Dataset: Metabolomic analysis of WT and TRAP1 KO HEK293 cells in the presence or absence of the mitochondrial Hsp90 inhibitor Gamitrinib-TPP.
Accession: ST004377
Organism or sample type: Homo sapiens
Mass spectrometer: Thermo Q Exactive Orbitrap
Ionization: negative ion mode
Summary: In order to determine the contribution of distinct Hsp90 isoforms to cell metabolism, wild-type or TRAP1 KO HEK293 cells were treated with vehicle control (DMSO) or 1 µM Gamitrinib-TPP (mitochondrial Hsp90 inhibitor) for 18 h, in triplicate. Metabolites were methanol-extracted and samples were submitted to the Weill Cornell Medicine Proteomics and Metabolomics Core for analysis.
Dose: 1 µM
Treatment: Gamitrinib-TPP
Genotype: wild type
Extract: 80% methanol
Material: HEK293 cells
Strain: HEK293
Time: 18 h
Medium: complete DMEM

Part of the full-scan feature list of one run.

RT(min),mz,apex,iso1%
11.61,147.020,1.2e5,-
11.61,245.971,1.0e5,-
11.61,157.062,9.0e4,-
11.61,459.086,5.4e4,-
11.61,79.956,3.3e4,-
11.61,513.067,2.6e4,-
11.63,469.126,2.1e5,17
11.63,286.047,1.3e5,-
11.63,476.165,1.2e5,-
11.63,137.025,1.2e5,-
11.63,315.070,9.6e4,-
11.63,135.031,9.5e4,-
11.63,244.014,7.0e4,-
11.63,183.971,6.5e4,-
11.65,129.020,3.4e5,-
11.65,441.099,2.2e5,14
11.65,122.025,1.1e5,-
11.65,167.108,9.0e4,-
11.65,206.013,7.7e4,-
11.65,335.055,6.9e4,-
11.65,776.222,3.1e4,-
11.67,135.045,1.9e5,-
11.67,250.020,9.5e4,-
11.67,471.069,8.3e4,-
11.67,595.169,7.4e4,-
11.67,184.002,6.1e4,-
11.67,440.103,5.9e4,-
11.67,379.978,5.8e4,-
11.67,71.014,3.5e4,-
11.69,74.025,2.3e5,-
11.69,477.078,2.2e5,-
11.69,595.113,1.8e5,-
11.69,498.148,1.7e5,-
11.69,157.087,1.6e5,-
11.69,244.023,1.5e5,-
11.69,573.130,1.4e5,-
11.69,171.020,9.2e4,-
11.69,141.092,9.1e4,-
11.69,144.067,8.7e4,-
11.69,321.038,8.3e4,-
11.69,330.115,8.2e4,-
11.69,463.138,7.8e4,-
11.69,71.517,7.7e4,-
11.69,79.957,7.4e4,-
11.69,667.187,7.2e4,-
11.69,637.113,6.9e4,-
11.69,323.063,6.9e4,-
11.69,82.030,5.9e4,-
11.69,127.997,4.8e4,-
11.71,146.059,2.8e5,-
11.71,146.034,2.8e5,-
11.71,85.004,2.7e5,-
11.71,156.001,2.6e5,-
11.71,364.038,1.8e5,-
11.71,86.025,1.7e5,-
11.71,128.040,1.5e5,-
11.71,353.037,1.3e5,-
11.71,199.171,1.2e5,-
11.71,124.004,1.1e5,-
11.71,100.040,1.0e5,-
11.71,484.116,1.0e5,-
11.71,638.166,9.9e4,-
11.71,91.030,7.0e4,-
11.71,646.117,6.9e4,-
11.71,136.015,6.9e4,-
11.71,327.997,6.3e4,-
11.71,331.046,5.3e4,-
11.71,285.933,4.7e4,-
11.71,317.057,4.3e4,-
11.71,357.134,3.3e4,-
11.73,255.233,2.8e5,-
11.73,96.009,1.8e5,-
11.73,468.011,1.3e5,-
11.73,128.039,1.1e5,-
11.73,116.025,1.0e5,-
11.73,168.013,9.9e4,-
11.73,171.139,9.1e4,-
11.73,141.056,7.0e4,-
11.73,190.015,6.9e4,-
11.73,185.057,6.7e4,-
11.73,119.025,6.6e4,-
11.73,764.157,6.4e4,-
11.73,301.080,4.8e4,-
11.73,139.999,4.7e4,-
11.75,146.025,2.1e5,-
11.75,397.989,1.9e5,-
11.75,245.078,1.7e5,-
11.75,390.034,1.0e5,-
11.75,164.072,9.7e4,-
11.75,145.014,7.6e4,-
11.75,197.097,6.6e4,-
11.75,138.031,6.2e4,-
11.75,131.986,5.0e4,-
11.75,156.042,3.8e4,-
11.77,294.084,8.5e4,-
11.77,272.054,7.4e4,-
11.77,152.035,7.2e4,-
11.77,173.082,6.3e4,-
11.77,520.129,5.6e4,-
11.77,316.115,4.5e4,-
